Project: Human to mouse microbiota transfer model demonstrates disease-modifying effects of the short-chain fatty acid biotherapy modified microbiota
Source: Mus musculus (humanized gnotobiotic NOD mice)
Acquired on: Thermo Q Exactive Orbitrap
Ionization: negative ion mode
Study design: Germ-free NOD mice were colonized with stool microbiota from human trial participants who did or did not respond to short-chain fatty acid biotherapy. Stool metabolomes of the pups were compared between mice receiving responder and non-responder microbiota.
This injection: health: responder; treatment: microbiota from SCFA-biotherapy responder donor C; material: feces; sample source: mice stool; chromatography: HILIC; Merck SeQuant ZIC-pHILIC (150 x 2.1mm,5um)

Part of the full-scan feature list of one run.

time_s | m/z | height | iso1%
311 | 255.0509 | 8.9e5 | -
311 | 277.0725 | 7.8e5 | -
311 | 385.0929 | 7.6e5 | -
311 | 285.1099 | 7.1e5 | -
311 | 159.1025 | 6.5e5 | -
311 | 376.1032 | 6.3e5 | -
311 | 364.1038 | 6.1e5 | -
311 | 353.0873 | 4.9e5 | -
311 | 384.1771 | 4.8e5 | -
311 | 313.0920 | 4.4e5 | -
311 | 143.0712 | 4.1e5 | -
312 | 254.1029 | 2.3e6 | -
312 | 639.1560 | 1.7e6 | 36
312 | 365.1351 | 1.4e6 | -
312 | 375.1774 | 1.2e6 | -
312 | 291.0540 | 1.1e6 | -
312 | 311.0770 | 1.0e6 | -
312 | 377.0872 | 8.3e5 | -
312 | 349.0928 | 7.1e5 | -
312 | 329.0666 | 7.1e5 | -
312 | 605.4046 | 6.9e5 | -
312 | 290.1033 | 6.7e5 | -
312 | 255.0872 | 5.9e5 | -
312 | 268.1187 | 5.7e5 | -
312 | 243.1351 | 5.6e5 | -
312 | 299.0762 | 4.8e5 | -
312 | 174.0974 | 4.7e5 | -
312 | 197.0819 | 4.5e5 | -
312 | 334.1301 | 4.4e5 | -
312 | 224.0563 | 4.3e5 | -
313 | 238.0719 | 1.3e6 | -
313 | 337.0919 | 1.1e6 | -
313 | 377.2173 | 9.5e5 | -
313 | 322.1423 | 9.2e5 | -
313 | 212.0927 | 7.8e5 | -
313 | 274.1297 | 6.6e5 | -
313 | 219.1754 | 6.0e5 | -
313 | 245.0485 | 5.7e5 | -
313 | 280.0823 | 5.6e5 | -
313 | 255.0985 | 5.5e5 | -
313 | 335.0773 | 5.2e5 | -
313 | 331.1751 | 5.2e5 | -
313 | 361.0926 | 4.7e5 | -
313 | 328.1880 | 3.9e5 | -
314 | 215.1400 | 9.6e5 | -
314 | 268.0821 | 9.4e5 | -
314 | 336.1083 | 7.1e5 | -
314 | 609.1451 | 6.6e5 | -
314 | 227.1391 | 6.5e5 | -
314 | 334.0933 | 5.3e5 | -
314 | 352.1038 | 3.2e5 | -
315 | 293.0666 | 2.6e6 | -
315 | 297.0406 | 1.4e6 | -
315 | 250.0718 | 1.3e6 | -
315 | 270.0974 | 8.3e5 | -
315 | 186.1135 | 6.9e5 | -
315 | 215.1036 | 6.2e5 | -
315 | 361.1612 | 5.9e5 | -
315 | 331.1511 | 5.0e5 | -
315 | 291.0870 | 4.5e5 | -
315 | 280.1181 | 3.1e5 | -
315 | 183.0491 | 8.5e5 | -
315 | 322.0930 | 6.0e5 | -
315 | 324.1083 | 5.7e5 | -
315 | 289.1412 | 5.3e5 | -
315 | 312.1211 | 4.3e5 | -
315 | 185.0818 | 4.2e5 | -
315 | 257.1027 | 3.2e5 | -
315 | 87.0086 | 2.9e5 | -
316 | 475.3705 | 6.6e5 | -
316 | 342.1139 | 5.9e5 | -
316 | 237.0596 | 5.1e5 | -
316 | 257.0816 | 4.2e5 | -
316 | 184.0978 | 4.2e5 | -
316 | 380.1811 | 3.9e5 | -
316 | 240.1240 | 3.5e5 | -
316 | 267.0993 | 3.4e5 | -
316 | 288.0552 | 2.9e5 | -
317 | 258.1429 | 9.3e5 | -
317 | 287.1752 | 7.8e5 | -
317 | 341.0871 | 6.3e5 | -
317 | 114.5702 | 5.8e5 | -
317 | 360.1088 | 5.7e5 | -
317 | 243.0510 | 5.2e5 | -
317 | 232.0623 | 4.9e5 | -
317 | 366.1182 | 4.5e5 | -
318 | 256.0648 | 2.3e6 | -
318 | 244.0823 | 1.2e6 | -
318 | 459.3750 | 9.9e5 | -
318 | 321.1461 | 7.9e5 | -
318 | 138.0559 | 7.1e5 | -
318 | 376.1508 | 5.9e5 | -
318 | 350.1243 | 5.8e5 | -
318 | 302.1718 | 5.0e5 | -
318 | 266.0667 | 4.8e5 | -
318 | 331.1916 | 4.2e5 | -
318 | 442.1936 | 3.9e5 | -
318 | 153.0556 | 3.8e5 | -
318 | 265.0363 | 3.7e5 | -
318 | 113.0607 | 3.6e5 | -
319 | 293.1505 | 1.5e6 | -
319 | 307.0833 | 1.0e6 | -
319 | 207.0664 | 4.6e5 | -
319 | 215.0571 | 4.5e5 | -
319 | 127.0764 | 3.8e5 | -
319 | 284.0775 | 3.3e5 | -
320 | 285.0610 | 6.0e5 | -
320 | 345.1335 | 4.7e5 | -
320 | 266.1033 | 4.5e5 | -
320 | 363.1448 | 4.3e5 | -
320 | 485.3260 | 3.4e5 | -
321 | 295.0820 | 1.8e6 | -
321 | 240.0874 | 8.0e5 | -
321 | 378.1185 | 7.8e5 | -
321 | 327.1199 | 5.3e5 | -
321 | 435.1747 | 3.1e5 | -
322 | 208.0615 | 9.3e5 | -
322 | 299.0560 | 4.9e5 | -
322 | 90.9712 | 3.8e5 | -
322 | 491.3659 | 3.7e5 | -
323 | 172.1104 | 5.2e5 | -
323 | 327.1563 | 3.9e5 | -
323 | 152.0353 | 3.2e5 | -
324 | 281.0456 | 6.0e5 | -
324 | 125.8997 | 5.8e5 | -
324 | 240.0597 | 4.5e5 | -
324 | 348.1654 | 4.1e5 | -
324 | 351.1082 | 3.8e5 | -
324 | 355.1021 | 3.5e5 | -
325 | 131.0712 | 2.0e6 | -
325 | 245.1141 | 7.8e5 | -
325 | 316.1877 | 2.9e5 | -
326 | 237.0404 | 1.6e6 | -
326 | 265.1195 | 4.0e5 | -
326 | 263.0704 | 3.1e5 | -
326 | 208.0977 | 3.0e5 | -
326 | 563.1519 | 7.9e5 | -
326 | 405.0492 | 7.6e5 | -
327 | 186.0769 | 1.1e6 | -
328 | 103.0399 | 2.1e6 | -
328 | 215.1288 | 9.8e5 | -
328 | 192.0666 | 7.7e5 | -
328 | 270.1101 | 4.0e5 | -
328 | 333.1915 | 3.2e5 | -
328 | 568.3023 | 3.1e5 | -
328 | 365.1961 | 3.1e5 | -
330 | 324.0802 | 3.6e5 | -
330 | 233.0930 | 3.4e5 | -
330 | 283.1180 | 2.9e5 | -
331 | 302.1358 | 5.3e5 | -
331 | 164.0352 | 4.7e5 | -
331 | 249.0423 | 3.2e5 | -
331 | 199.1703 | 2.9e5 | -
332 | 94.9804 | 1.9e6 | -
332 | 166.0545 | 1.1e6 | -
333 | 123.9019 | 1.1e6 | -
333 | 369.1766 | 3.1e5 | -
333 | 247.0822 | 3.0e5 | -
334 | 343.1507 | 3.6e5 | -
334 | 335.0771 | 3.4e5 | -
334 | 374.1570 | 3.2e5 | -
335 | 472.3504 | 4.0e5 | -
336 | 286.0929 | 5.2e5 | -
336 | 169.0980 | 4.0e5 | -
336 | 150.0559 | 3.4e5 | -
336 | 292.1189 | 3.1e5 | -
337 | 243.1714 | 4.8e5 | -
337 | 285.0972 | 3.9e5 | -
337 | 269.0068 | 3.1e5 | -
338 | 107.0607 | 3.6e5 | -
338 | 281.1257 | 3.2e5 | -
339 | 305.1253 | 7.4e5 | -
339 | 143.1076 | 3.5e5 | -
339 | 380.0987 | 3.2e5 | -
339 | 365.2326 | 2.9e5 | -
341 | 269.1023 | 8.7e5 | -
341 | 268.9978 | 7.3e5 | -
341 | 130.0872 | 3.9e5 | -
341 | 112.9724 | 3.2e5 | -
342 | 295.6089 | 1.9e6 | -
342 | 315.0990 | 5.0e5 | -
342 | 405.1570 | 3.6e5 | -
342 | 477.1967 | 3.6e5 | -
342 | 385.0920 | 3.2e5 | -
342 | 233.0457 | 3.0e5 | -
342 | 358.1412 | 2.9e5 | -
343 | 343.2124 | 2.3e6 | 23
343 | 256.1186 | 1.3e6 | -
343 | 203.1287 | 1.0e6 | -
343 | 96.9696 | 4.2e5 | -
343 | 320.0773 | 3.9e5 | -
343 | 313.0923 | 3.8e5 | -
343 | 387.1551 | 3.7e5 | -
343 | 592.2239 | 3.5e5 | -
343 | 242.1037 | 3.5e5 | -
343 | 258.1552 | 3.3e5 | -
343 | 244.1178 | 3.3e5 | -
343 | 349.0921 | 3.2e5 | -
343 | 122.9675 | 2.9e5 | -
344 | 284.1256 | 2.3e6 | -
344 | 229.1556 | 1.2e6 | -
344 | 349.1392 | 1.1e6 | -
344 | 115.0763 | 9.2e5 | -
344 | 289.1110 | 7.7e5 | -
344 | 298.0694 | 7.2e5 | -
344 | 248.0577 | 4.1e5 | -
344 | 199.0976 | 3.0e5 | -
344 | 327.1028 | 2.9e5 | -
345 | 267.0509 | 1.6e6 | -
345 | 209.0818 | 1.1e6 | -
345 | 260.1138 | 6.0e5 | -
345 | 367.1501 | 5.6e5 | -
345 | 339.0717 | 4.7e5 | -
345 | 149.0606 | 4.4e5 | -
345 | 381.1915 | 4.4e5 | -
345 | 291.1085 | 4.2e5 | -
345 | 297.1457 | 3.8e5 | -
345 | 351.2170 | 3.4e5 | -
345 | 291.0872 | 3.4e5 | -
345 | 339.1075 | 3.4e5 | -
345 | 232.1185 | 3.3e5 | -
345 | 268.0335 | 3.2e5 | -
345 | 175.0974 | 3.2e5 | -
345 | 228.1323 | 1.6e6 | -
345 | 597.1448 | 6.9e5 | -
345 | 209.0455 | 6.3e5 | -
345 | 254.0664 | 5.1e5 | -
345 | 308.0768 | 4.4e5 | -
345 | 301.0561 | 4.0e5 | -
345 | 370.0951 | 3.5e5 | -
345 | 366.1182 | 3.5e5 | -
345 | 235.1086 | 3.5e5 | -
345 | 355.1024 | 3.4e5 | -
345 | 324.0804 | 3.4e5 | -
345 | 278.0669 | 3.4e5 | -
346 | 253.0706 | 2.0e6 | -
346 | 183.0490 | 9.7e5 | -
346 | 169.0505 | 7.8e5 | -
346 | 180.0665 | 6.3e5 | -
346 | 222.0882 | 4.3e5 | -
346 | 309.1456 | 4.1e5 | -
346 | 337.1398 | 4.0e5 | -
346 | 163.0399 | 3.9e5 | -
346 | 394.1137 | 3.7e5 | -
346 | 202.1082 | 3.6e5 | -
346 | 250.1079 | 3.4e5 | -
346 | 152.0351 | 3.4e5 | -
346 | 259.1549 | 2.9e5 | -
347 | 297.0609 | 5.3e5 | -
347 | 230.1032 | 4.6e5 | -
347 | 182.0283 | 4.2e5 | -
347 | 174.0228 | 4.2e5 | -
347 | 183.0661 | 4.1e5 | -
347 | 143.0712 | 3.8e5 | -
347 | 215.0926 | 3.3e5 | -
347 | 159.0296 | 2.9e5 | -
348 | 271.0507 | 2.0e6 | -
348 | 215.0484 | 1.7e6 | -
348 | 195.0296 | 9.1e5 | -
348 | 297.0974 | 6.1e5 | -
348 | 193.0505 | 5.2e5 | -
348 | 356.1464 | 4.8e5 | -
348 | 267.1233 | 4.1e5 | -
348 | 226.1081 | 4.0e5 | -
348 | 281.1258 | 4.0e5 | -
348 | 284.0775 | 3.8e5 | -
348 | 255.0986 | 3.4e5 | -
348 | 197.0818 | 3.3e5 | -
348 | 167.0712 | 3.2e5 | -
349 | 288.1555 | 4.4e5 | -
349 | 364.1036 | 3.4e5 | -
349 | 327.1202 | 3.3e5 | -
349 | 472.3504 | 3.2e5 | -
349 | 168.0665 | 2.9e5 | -
350 | 269.0215 | 5.9e5 | -
350 | 121.0581 | 5.3e5 | -
350 | 387.1078 | 4.8e5 | -
350 | 312.1077 | 4.2e5 | -
350 | 218.0464 | 3.9e5 | -
350 | 112.9943 | 3.0e5 | -
350 | 346.0934 | 2.9e5 | -
350 | 194.0819 | 2.9e5 | -
351 | 189.0766 | 9.2e5 | -
351 | 313.1410 | 3.4e5 | -
351 | 259.1183 | 3.2e5 | -
351 | 279.0992 | 3.0e5 | -
352 | 270.0695 | 1.8e6 | -
352 | 174.9858 | 8.4e5 | -
352 | 307.0711 | 4.8e5 | -
352 | 271.1308 | 2.9e5 | -
353 | 323.0766 | 2.1e6 | -
353 | 243.1243 | 2.1e6 | 15
353 | 247.1189 | 1.2e6 | -
353 | 343.1022 | 4.7e5 | -
353 | 364.1622 | 3.2e5 | -
353 | 191.0561 | 2.9e5 | -
354 | 190.0542 | 9.0e5 | -
354 | 202.0179 | 5.0e5 | -
354 | 123.0450 | 4.6e5 | -
354 | 140.0352 | 3.6e5 | -
354 | 141.0556 | 3.4e5 | -
355 | 268.9980 | 6.0e5 | -
355 | 265.0373 | 2.9e5 | -
356 | 264.0874 | 2.5e6 | 21
356 | 184.0613 | 2.1e6 | -
356 | 259.0824 | 5.8e5 | -
356 | 341.1464 | 5.4e5 | -
356 | 247.0821 | 3.4e5 | -
358 | 121.0293 | 1.4e6 | -
358 | 255.0564 | 7.3e5 | -
358 | 144.0453 | 6.3e5 | -
358 | 101.0242 | 3.8e5 | -
358 | 116.0504 | 3.0e5 | -
359 | 91.0219 | 7.9e5 | -
359 | 150.0559 | 3.2e5 | -
360 | 267.0298 | 1.6e6 | -
361 | 194.0484 | 7.1e5 | -
361 | 269.0846 | 3.6e5 | -
363 | 137.0606 | 3.2e5 | -
364 | 188.0927 | 4.1e5 | -
369 | 268.9984 | 3.8e5 | -
371 | 226.0913 | 3.0e5 | -
381 | 242.1032 | 2.9e5 | -
385 | 216.0332 | 3.1e5 | -
386 | 100.9855 | 2.5e6 | -
386 | 290.1358 | 8.9e5 | -
386 | 237.0767 | 6.0e5 | -
386 | 184.9677 | 5.0e5 | -
386 | 183.0490 | 3.4e5 | -
387 | 242.0666 | 6.1e5 | -
387 | 332.0415 | 2.9e5 | -
388 | 269.0926 | 3.4e5 | -
388 | 268.9899 | 3.3e5 | -
392 | 188.9391 | 4.7e5 | -
392 | 269.0059 | 3.1e5 | -
393 | 282.1380 | 1.4e6 | 32
393 | 303.0898 | 4.6e5 | -
393 | 115.0763 | 4.2e5 | -
393 | 523.1022 | 3.1e5 | -
394 | 129.0556 | 1.3e6 | -
395 | 108.9961 | 4.6e5 | -
395 | 150.0195 | 3.3e5 | -
396 | 452.2777 | 1.4e6 | -
396 | 122.9674 | 5.0e5 | -
396 | 166.9572 | 4.3e5 | -
396 | 229.1555 | 3.4e5 | -
396 | 289.1111 | 3.3e5 | -
397 | 381.1917 | 3.7e5 | -
397 | 290.6376 | 3.6e5 | -
398 | 87.0450 | 2.1e6 | -
398 | 307.0828 | 3.5e5 | -
398 | 248.0927 | 3.2e5 | -
398 | 237.0403 | 1.6e6 | 13
399 | 256.0647 | 1.3e6 | -
399 | 174.0229 | 4.6e5 | -
399 | 353.0488 | 3.8e5 | -
400 | 131.0712 | 1.5e6 | -
400 | 257.1392 | 7.5e5 | -
400 | 208.0615 | 5.5e5 | -
401 | 91.0219 | 1.0e6 | -
408 | 144.9753 | 1.1e6 | -
409 | 287.6116 | 3.0e5 | -
414 | 87.0450 | 2.2e6 | -
418 | 94.9804 | 1.5e6 | -
429 | 94.9804 | 1.5e6 | -
431 | 87.0450 | 2.6e6 | -
438 | 154.9807 | 3.6e5 | -
438 | 221.1544 | 3.6e5 | -
439 | 135.9708 | 2.0e6 | -
440 | 87.0449 | 2.7e6 | -
440 | 277.0591 | 3.9e5 | -
441 | 143.1076 | 8.9e5 | -
442 | 132.0565 | 6.0e5 | -
442 | 194.9967 | 3.8e5 | -
442 | 150.9891 | 3.1e5 | -
443 | 267.0297 | 8.5e5 | -
443 | 203.1289 | 4.7e5 | -
443 | 221.0818 | 4.3e5 | -
443 | 283.1136 | 3.8e5 | -
444 | 515.1215 | 5.7e5 | -
444 | 157.1232 | 4.5e5 | -
444 | 228.2046 | 4.0e5 | -
445 | 283.2641 | 1.5e6 | -
447 | 94.9804 | 1.6e6 | -
447 | 299.0560 | 5.2e5 | -
448 | 323.1242 | 1.9e6 | 35
448 | 199.1701 | 5.1e5 | -
448 | 265.0365 | 4.0e5 | -
449 | 498.2891 | 6.7e5 | -
449 | 387.1066 | 5.6e5 | -
449 | 485.3262 | 5.4e5 | -
450 | 221.0124 | 8.6e5 | -
450 | 109.0405 | 7.3e5 | -
450 | 145.0508 | 6.8e5 | -
450 | 91.0219 | 6.3e5 | -
450 | 316.6331 | 5.2e5 | -
450 | 129.0920 | 4.4e5 | -
451 | 289.1213 | 1.1e6 | -
451 | 257.6486 | 9.8e5 | -
451 | 137.0242 | 9.1e5 | -
